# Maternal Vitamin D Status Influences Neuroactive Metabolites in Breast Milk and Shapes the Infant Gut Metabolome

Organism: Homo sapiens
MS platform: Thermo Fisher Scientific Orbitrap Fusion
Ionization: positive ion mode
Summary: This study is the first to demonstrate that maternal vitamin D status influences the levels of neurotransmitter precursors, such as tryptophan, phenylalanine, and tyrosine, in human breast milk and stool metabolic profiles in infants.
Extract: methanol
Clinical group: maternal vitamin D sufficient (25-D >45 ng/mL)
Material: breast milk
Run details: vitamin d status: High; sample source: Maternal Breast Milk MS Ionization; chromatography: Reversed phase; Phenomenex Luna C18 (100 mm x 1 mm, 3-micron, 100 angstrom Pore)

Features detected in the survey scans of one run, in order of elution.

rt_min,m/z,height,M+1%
2.29,345.0830,2.5e4,-
2.29,371.3648,2.2e4,-
2.29,371.2280,1.8e4,-
2.30,409.2711,4.4e4,-
2.30,393.2973,3.4e4,-
2.30,163.9767,3.2e4,-
2.30,114.9716,2.2e4,-
2.30,150.9688,1.6e4,-
2.31,120.1019,3.0e4,-
2.31,127.9794,1.9e4,-
2.32,104.0707,1.5e4,-
2.32,126.9716,1.2e4,-
2.33,149.9610,2.6e4,-
2.33,132.9583,2.5e4,-
2.33,251.0761,2.0e4,-
2.33,140.9957,1.4e4,-
2.34,131.9743,2.2e4,-
2.35,273.0542,2.1e4,-
2.36,372.3038,2.7e4,-
2.36,588.0973,1.4e4,-
2.37,371.2625,2.2e4,-
2.38,177.9560,2.5e4,-
2.38,371.4010,1.7e4,-
2.38,146.9613,1.6e4,-
2.39,182.9852,5.5e4,-
2.39,139.9879,2.5e4,-
2.39,445.1093,1.4e4,-
2.40,161.9696,2.1e4,-
2.41,143.9590,1.6e4,-
2.42,260.0529,2.0e4,-
2.43,186.9810,2.4e4,-
2.43,139.9633,1.3e4,-
2.44,115.9641,2.1e4,-
2.45,292.1026,2.9e4,-
2.46,310.1131,9.5e4,13
2.46,274.0921,4.0e4,-
2.46,116.9719,2.9e4,-
2.47,324.0591,1.5e4,-
2.49,344.0852,1.7e4,-
2.49,372.3038,2.7e4,-
2.49,200.9723,1.4e4,-
2.50,458.3834,1.5e4,-
2.52,371.2798,1.3e4,-
2.53,603.1519,1.6e4,-
2.54,335.0737,5.3e4,-
2.54,437.0154,1.2e4,-
2.55,435.0168,2.9e4,-
2.55,433.0189,8.2e4,-
2.57,372.3036,2.6e4,-
2.57,371.2916,2.2e4,-
2.57,371.4035,1.6e4,-
2.57,261.0369,1.5e4,-
2.58,131.9298,2.7e4,-
2.58,380.2511,2.0e4,-
2.59,223.1158,1.3e4,-
2.60,371.3444,2.6e4,-
2.60,108.9139,1.2e4,-
2.61,432.0112,2.4e4,-
2.61,423.0893,2.3e4,-
2.61,172.9564,2.1e4,-
2.61,371.2749,1.5e4,-
2.61,174.9567,1.4e4,-
2.61,427.0756,1.3e4,-
2.61,434.0221,1.3e4,-
2.62,149.9404,2.9e4,-
2.63,371.3508,1.8e4,-
2.63,173.0210,1.8e4,-
2.63,132.0656,1.5e4,-
2.63,126.9244,1.2e4,-
2.64,515.1364,2.4e4,-
2.64,380.2546,2.4e4,-
2.66,371.2641,2.6e4,-
2.66,371.2914,2.5e4,-
2.67,405.0693,2.1e4,-
2.72,434.3005,1.6e4,-
2.72,324.2383,1.3e4,-
2.73,371.2907,3.3e4,-
2.74,371.3665,2.4e4,-
2.75,169.0521,1.5e4,-
2.75,339.3621,1.4e4,-
2.75,271.2267,1.3e4,-
2.76,369.3190,1.4e4,-
2.77,211.0965,1.6e4,-
2.78,185.1172,2.6e4,-
2.79,219.1743,1.2e4,-
2.80,195.1016,1.9e4,-
2.80,150.0444,1.8e4,-
2.80,371.2305,1.6e4,-
2.80,372.0808,1.5e4,-
2.80,278.1831,1.4e4,-
2.82,434.3004,1.2e4,-
2.82,265.2525,1.2e4,-
2.82,405.3211,5.3e4,-
2.82,362.2447,2.0e4,-
2.82,163.1149,1.2e4,-
2.83,186.1309,2.5e4,-
2.83,371.3493,1.6e4,-
2.83,372.1006,1.5e4,-
2.84,286.9694,3.9e4,-
2.84,164.9481,3.8e4,-
